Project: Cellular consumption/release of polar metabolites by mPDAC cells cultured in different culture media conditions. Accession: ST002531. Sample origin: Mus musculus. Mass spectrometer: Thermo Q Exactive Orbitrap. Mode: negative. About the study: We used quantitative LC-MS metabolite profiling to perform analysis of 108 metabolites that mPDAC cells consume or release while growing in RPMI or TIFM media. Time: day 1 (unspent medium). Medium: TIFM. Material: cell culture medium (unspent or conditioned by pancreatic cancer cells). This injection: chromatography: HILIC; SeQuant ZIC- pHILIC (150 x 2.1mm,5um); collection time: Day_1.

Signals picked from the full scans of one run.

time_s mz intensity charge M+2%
501 94.981 1.2e7 1 -
502 338.032 1.1e6 1 6
502 170.998 3.7e5 - -
508 222.100 6.1e5 1 -
509 95.981 5.1e5 - -
512 173.959 6.4e5 - -
512 100.986 5.2e5 - -
512 76.971 3.0e5 - -
513 172.959 6.6e6 - -
513 235.956 5.6e5 - -
513 154.949 4.8e5 - -
513 174.956 3.9e5 - -
516 182.086 5.8e6 - -
520 139.044 4.8e5 - -
520 76.971 3.5e5 - -
521 343.024 3.1e5 1 10
522 297.088 6.0e5 - -
522 169.057 5.5e5 - -
522 95.981 5.1e5 - -
524 194.908 1.2e6 - -
525 232.927 9.2e5 - -
525 310.905 3.5e5 - -
526 96.978 3.5e5 - -
527 167.023 5.9e5 1 -
528 80.917 1.0e6 - -
528 78.919 9.3e5 - -
530 95.981 5.4e5 - -
530 98.968 3.3e5 - -
532 142.918 7.8e5 - -
532 140.920 7.4e5 - -
532 332.862 6.5e5 1 12
532 330.864 5.9e5 1 -
532 253.886 3.5e5 - -
533 96.971 6.8e6 - -
533 254.884 3.8e6 - -
533 252.886 3.6e6 - -
534 98.968 4.7e6 - -
534 255.884 3.8e5 1 -
537 98.968 1.6e7 - -
538 84.010 2.6e6 - -
538 236.965 3.0e5 - -
539 268.903 4.4e5 - -
539 195.812 4.2e5 - -
539 238.963 2.8e5 - -
540 210.933 1.0e7 - -
540 286.914 3.2e6 - -
540 192.056 5.3e5 - -
540 287.914 4.6e5 1 42
540 136.893 3.3e5 - -
540 364.892 2.9e5 1 -
542 98.968 5.3e7 - -
542 208.936 2.5e7 - -
542 157.038 9.6e6 1 1
542 193.015 2.6e6 1 37
542 209.936 2.2e6 1 36
542 130.958 1.5e6 - -
542 288.911 1.2e6 - -
542 96.967 8.0e5 - -
542 132.955 6.4e5 - -
542 212.930 4.9e5 - -
543 217.050 3.3e5 - -
545 312.911 1.1e6 1 46
545 98.964 4.4e5 - -
545 96.976 3.2e5 - -
546 97.974 1.3e6 - -
546 100.972 3.6e5 - -
548 330.922 1.6e6 1 42
548 128.036 1.4e6 1 -
548 133.053 8.3e5 - -
548 92.929 6.8e5 - -
548 130.890 5.9e5 1 45
548 128.893 5.1e5 - -
548 94.926 4.4e5 - -
548 329.925 3.9e5 - -
548 132.869 3.6e5 - -
548 117.020 3.4e5 - -
548 198.956 3.4e5 - -
548 252.944 3.4e5 - -
548 311.914 3.1e5 - -
549 96.970 1.7e8 1 36
549 72.944 3.8e5 - -
551 96.974 6.8e5 - -
551 96.961 4.4e5 - -
551 96.963 3.9e5 - -
552 98.975 7.1e5 - -
552 96.979 5.6e5 - -
552 98.971 4.6e5 - -
554 134.896 1.2e6 - -
554 319.009 1.0e6 1 28
554 210.101 4.3e5 - -
554 150.032 3.4e5 - -
554 199.807 2.8e5 - -
555 215.035 6.2e7 1 33
555 221.055 7.5e6 - -
555 223.052 2.4e6 - -
555 197.810 6.4e5 - -
555 220.051 3.8e5 - -
556 94.981 1.3e7 - -
557 96.971 1.0e8 - -
558 293.012 2.9e5 - -
561 84.010 2.8e6 - -
561 122.065 4.8e5 - -
562 118.052 8.4e6 1 1
563 130.063 1.3e6 - -
563 96.978 4.7e5 - -
563 71.014 3.9e5 - -
564 215.024 3.0e5 - -
565 94.981 1.6e7 - -
565 154.063 5.8e6 1 -
565 160.084 1.4e6 - -
565 95.981 6.5e5 - -
565 76.971 3.7e5 - -
566 88.041 4.4e6 - -
566 298.117 7.9e5 1 -
566 205.037 3.8e5 1 -
568 130.063 1.2e7 - -
568 334.128 7.5e5 1 -
570 318.099 1.8e6 1 2
570 171.008 1.0e6 1 -
570 91.051 4.9e5 - -
570 129.020 3.6e5 - -
570 340.149 3.2e5 - -
570 299.160 3.1e5 - -
571 88.041 1.6e7 - -
571 104.000 1.3e6 - -
574 130.063 1.8e7 1 -
575 88.041 2.3e7 1 -
575 367.108 3.5e6 1 -
575 104.000 1.3e6 - -
575 91.051 1.0e6 - -
575 366.112 9.5e5 - -
576 373.129 7.8e5 1 4
577 310.128 1.2e6 1 -
577 92.035 4.0e5 - -
577 283.116 2.9e5 - -
578 170.059 2.7e5 - -
579 95.981 6.2e5 - -
579 283.032 4.1e5 1 -
581 359.123 1.2e6 1 4
581 145.063 1.1e6 - -
581 71.014 9.1e5 - -
582 94.981 1.7e7 1 1
582 179.058 7.6e6 1 1
582 113.025 2.3e6 1 -
582 161.047 2.0e6 1 1
582 119.036 1.8e6 1 -
582 143.036 1.1e6 1 -
582 185.078 9.5e5 - -
582 242.054 9.1e5 - -
582 149.047 3.7e5 1 -
582 547.173 3.5e5 1 -
582 118.042 3.1e5 - -
582 361.010 3.0e5 1 -
582 365.143 2.9e5 - -
582 205.054 2.8e5 - -
583 124.008 5.4e6 - -
583 84.010 3.3e6 - -
583 101.025 2.0e6 1 -
583 104.000 1.4e6 - -
583 71.014 8.4e5 - -
583 131.036 5.2e5 1 -
583 92.035 5.1e5 - -
584 89.025 3.7e6 1 -
584 167.067 8.7e5 - -
585 325.128 1.8e6 1 2
585 330.145 5.8e5 - -
585 346.059 4.0e5 1 -
587 145.063 1.5e7 - -
588 304.073 2.9e6 1 5
588 310.093 3.4e5 - -
589 84.010 2.8e6 - -
589 307.077 5.2e5 1 8
589 271.006 3.4e5 - -
590 94.981 1.7e7 - -
590 124.003 2.9e5 - -
591 145.063 1.9e7 1 1
591 150.080 5.8e6 - -
591 79.958 3.2e5 - -
592 127.052 4.0e5 1 -
592 270.078 4.0e5 - -
594 98.968 1.4e6 - -
594 76.971 3.8e5 - -
594 124.004 3.7e5 - -
594 165.021 2.7e5 - -
595 104.000 1.3e6 - -
596 79.958 5.1e5 - -
597 124.008 6.0e7 1 2
597 94.981 1.6e7 - -
597 249.024 1.7e6 1 9
597 252.028 8.2e5 - -
597 129.008 8.0e5 - -
598 127.012 1.5e7 - -
598 112.053 7.1e5 - -
601 131.047 2.5e6 1 -
601 135.061 4.3e5 - -
604 112.053 8.6e5 - -
605 195.082 5.5e6 - -
605 101.025 1.0e6 - -
605 167.067 1.0e6 - -
607 188.058 2.9e6 1 1
